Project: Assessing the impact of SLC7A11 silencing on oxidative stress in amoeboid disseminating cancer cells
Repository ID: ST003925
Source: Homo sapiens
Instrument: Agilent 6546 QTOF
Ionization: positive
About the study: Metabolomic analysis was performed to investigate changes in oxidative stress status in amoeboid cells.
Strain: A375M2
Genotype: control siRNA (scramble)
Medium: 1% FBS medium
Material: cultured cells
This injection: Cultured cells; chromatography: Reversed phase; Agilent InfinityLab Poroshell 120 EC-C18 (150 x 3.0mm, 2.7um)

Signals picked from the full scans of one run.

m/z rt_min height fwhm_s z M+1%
968.266 10.97 1.1e4 12 - -
1023.325 10.97 1.1e4 9 - -
1082.181 10.97 1.1e4 8 - -
876.386 10.97 1.1e4 8 1 79
1022.188 10.97 1.1e4 10 - -
1082.360 10.97 1.1e4 8 - -
1022.063 10.97 1.1e4 11 3 103
836.553 10.97 1.1e4 7 - -
1023.445 10.97 1.0e4 8 - -
1023.609 10.97 1.0e4 7 - -
876.246 10.97 9.8e3 10 - -
1082.114 10.97 9.8e3 10 - -
836.601 10.97 9.7e3 8 - -
1022.336 10.97 9.6e3 7 1 96
876.197 10.97 9.5e3 10 - -
836.418 10.97 9.3e3 6 - -
1023.507 10.97 9.0e3 17 - -
985.620 10.97 8.8e3 8 - -
1023.387 10.97 8.7e3 9 - -
876.148 10.97 8.2e3 9 3 101
922.119 10.97 7.8e3 8 - -
921.412 10.97 7.7e3 11 - -
1082.253 10.97 7.6e3 5 - -
837.510 10.97 7.3e3 6 - -
876.292 10.99 1.6e4 7 - -
968.426 10.99 1.4e4 12 1 63
1022.229 10.99 1.3e4 10 - -
1022.010 10.99 1.2e4 9 2 72
968.529 10.99 1.2e4 16 1 98
876.340 10.99 1.2e4 9 - -
920.159 10.99 1.1e4 7 - -
920.003 10.99 1.1e4 18 1 76
876.435 10.99 9.7e3 9 - -
968.214 10.99 8.7e3 9 3 128
969.686 10.99 8.2e3 9 1 91
1025.049 10.99 7.9e3 8 - -
836.464 10.99 7.9e3 7 - -
348.114 11.01 1.7e4 6 - -
230.047 11.01 1.5e4 4 - -
968.318 11.01 1.5e4 12 - -
968.478 11.01 1.4e4 11 1 71
968.646 11.01 1.2e4 7 - -
968.493 11.01 1.0e4 6 - -
1008.390 11.01 7.5e3 10 - -
978.689 11.02 1.1e4 19 - -
921.046 11.02 9.2e3 10 - -
1023.558 11.02 8.3e3 5 - -
968.442 11.02 8.1e3 6 - -
1089.654 11.02 8.0e3 13 - -
1023.166 11.02 7.6e3 9 - -
921.910 11.02 7.0e3 20 - -
195.111 11.04 2.8e4 5 - -
277.114 11.04 2.2e4 5 - -
968.587 11.04 1.2e4 13 1 89
1082.126 11.04 9.5e3 8 - -
919.851 11.04 8.7e3 7 - -
1031.777 11.04 7.8e3 14 - -
1028.953 11.04 7.8e3 11 - -
1081.940 11.04 7.7e3 8 - -
1089.478 11.04 7.4e3 7 - -
930.964 11.04 7.4e3 6 - -
1029.172 11.04 6.8e3 16 - -
430.241 11.06 2.2e4 5 - -
974.948 11.06 1.2e4 7 - -
1029.120 11.06 9.9e3 5 - -
926.360 11.06 9.0e3 8 - -
1089.596 11.06 8.1e3 4 - -
1024.711 11.06 8.1e3 7 - -
923.451 11.06 7.8e3 7 - -
926.558 11.06 7.6e3 7 - -
975.220 11.06 7.3e3 6 - -
1029.287 11.06 6.9e3 12 - -
1023.631 11.06 5.8e3 9 - -
975.004 11.07 7.9e3 6 - -
975.169 11.07 7.2e3 12 - -
975.265 11.07 6.6e3 9 - -
922.002 11.09 1.2e4 35 2 56
117.930 11.09 1.0e4 38 - -
1029.003 11.09 8.5e3 7 3 99
922.209 11.09 8.4e3 22 - -
1015.290 11.09 7.7e3 10 - -
1092.474 11.09 7.3e3 6 - -
932.760 11.09 6.7e3 7 - -
922.358 11.09 6.4e3 19 - -
970.740 11.11 1.1e4 17 1 62
970.789 11.11 9.2e3 15 - -
1024.346 11.11 9.0e3 11 3 119
1029.225 11.11 8.4e3 18 1 81
970.631 11.11 8.3e3 19 - -
1084.653 11.11 8.2e3 19 - -
926.453 11.11 7.9e3 6 - -
981.481 11.11 7.8e3 10 - -
879.451 11.11 7.3e3 9 - -
974.893 11.11 7.1e3 6 - -
1015.052 11.11 6.8e3 8 - -
1084.593 11.12 8.9e3 16 - -
1084.769 11.12 8.9e3 14 - -
1029.059 11.12 8.6e3 16 - -
977.320 11.12 8.6e3 9 - -
984.482 11.12 8.5e3 7 - -
1099.475 11.12 8.4e3 11 - -
923.200 11.12 8.4e3 19 - -
922.304 11.12 7.5e3 11 - -
976.317 11.12 7.5e3 8 - -
1041.408 11.12 7.3e3 5 - -
879.427 11.12 6.7e3 7 - -
1084.943 11.12 6.3e3 24 - -
972.051 11.12 5.8e3 6 - -
1024.507 11.14 1.2e4 13 - -
942.481 11.14 1.1e4 11 - -
942.415 11.14 9.9e3 6 - -
972.112 11.14 8.9e3 9 - -
1099.400 11.14 8.6e3 16 - -
971.845 11.14 8.2e3 10 - -
970.473 11.14 7.6e3 12 - -
879.720 11.14 7.4e3 4 - -
1014.899 11.14 7.3e3 9 - -
972.625 11.14 6.9e3 13 - -
1017.564 11.14 6.7e3 8 - -
942.629 11.14 6.6e3 5 - -
1024.613 11.16 1.0e4 22 - -
1024.453 11.16 9.4e3 17 - -
942.548 11.16 9.2e3 9 - -
1014.820 11.16 8.7e3 9 - -
1031.054 11.16 7.4e3 8 - -
970.423 11.16 7.1e3 8 - -
1025.838 11.16 6.9e3 8 - -
971.691 11.16 6.9e3 12 - -
1022.507 11.16 5.6e3 5 - -
971.898 11.17 8.6e3 6 3 105
1031.840 11.17 8.2e3 14 - -
922.252 11.17 7.2e3 14 - -
977.586 11.17 7.0e3 14 - -
970.843 11.19 7.5e3 13 - -
1024.392 11.19 7.4e3 23 3 146
1084.706 11.19 7.4e3 11 - -
1024.330 11.19 7.3e3 6 - -
971.793 11.19 6.9e3 9 - -
928.753 11.19 6.0e3 10 - -
1024.621 11.21 7.9e3 18 - -
1031.294 11.21 7.2e3 20 2 105
1033.827 11.21 6.8e3 8 - -
1033.958 11.22 7.2e3 10 - -
1092.242 11.22 6.0e3 6 - -
288.179 11.24 1.3e4 4 - -
1031.446 11.24 7.6e3 18 3 99
1045.153 11.24 6.0e3 5 - -
440.859 11.24 5.3e3 5 - -
977.383 11.26 8.2e3 15 - -
977.279 11.26 6.6e3 9 - -
978.485 11.26 5.2e3 9 - -
1092.009 11.27 5.6e3 9 - -
120.080 11.29 7.7e3 5 - -
928.464 11.29 6.5e3 6 - -
1031.565 11.29 6.0e3 4 - -
1033.854 11.29 5.3e3 7 - -
309.125 11.31 2.4e4 7 - -
1025.956 11.31 6.8e3 7 - -
1034.063 11.31 6.4e3 11 - -
1038.626 11.31 6.0e3 11 - -
1031.729 11.31 5.9e3 6 - -
977.299 11.31 5.5e3 8 - -
353.114 11.32 1.1e4 7 - -
977.479 11.32 6.8e3 13 - -
396.893 11.34 6.3e3 17 - -
1031.505 11.36 5.6e3 7 - -
1099.251 11.36 5.5e3 9 - -
1025.903 11.36 5.4e3 4 - -
1062.523 11.36 5.3e3 7 - -
1034.229 11.36 5.1e3 5 - -
360.200 11.37 1.7e4 4 - -
352.124 11.37 1.4e4 4 - -
984.328 11.37 7.0e3 8 - -
1022.335 11.37 6.1e3 10 - -
1092.129 11.37 5.3e3 8 - -
146.059 11.39 1.2e4 5 - -
132.080 11.39 1.1e4 5 - -
144.079 11.39 7.5e3 4 - -
130.064 11.39 7.2e3 4 - -
136.930 11.41 8.2e3 25 - -
410.815 11.41 7.2e3 10 - -
282.891 11.41 7.2e3 22 - -
456.824 11.42 1.3e4 12 - -
218.888 11.42 1.0e4 25 - -
258.880 11.42 9.4e3 27 - -
376.891 11.42 9.3e3 26 - -
632.784 11.42 8.7e3 20 - -
626.768 11.42 8.1e3 22 - -
1020.335 11.42 6.0e3 6 - -
1113.176 11.42 5.3e3 5 - -
428.826 11.44 2.4e4 27 - -
566.842 11.44 1.8e4 13 - -
434.843 11.44 1.8e4 21 - -
372.869 11.44 1.1e4 22 - -
604.789 11.44 1.0e4 14 - -
450.808 11.44 9.9e3 26 - -
304.885 11.44 8.7e3 11 - -
610.802 11.44 8.1e3 31 - -
654.766 11.44 7.4e3 13 - -
418.876 11.44 7.3e3 21 - -
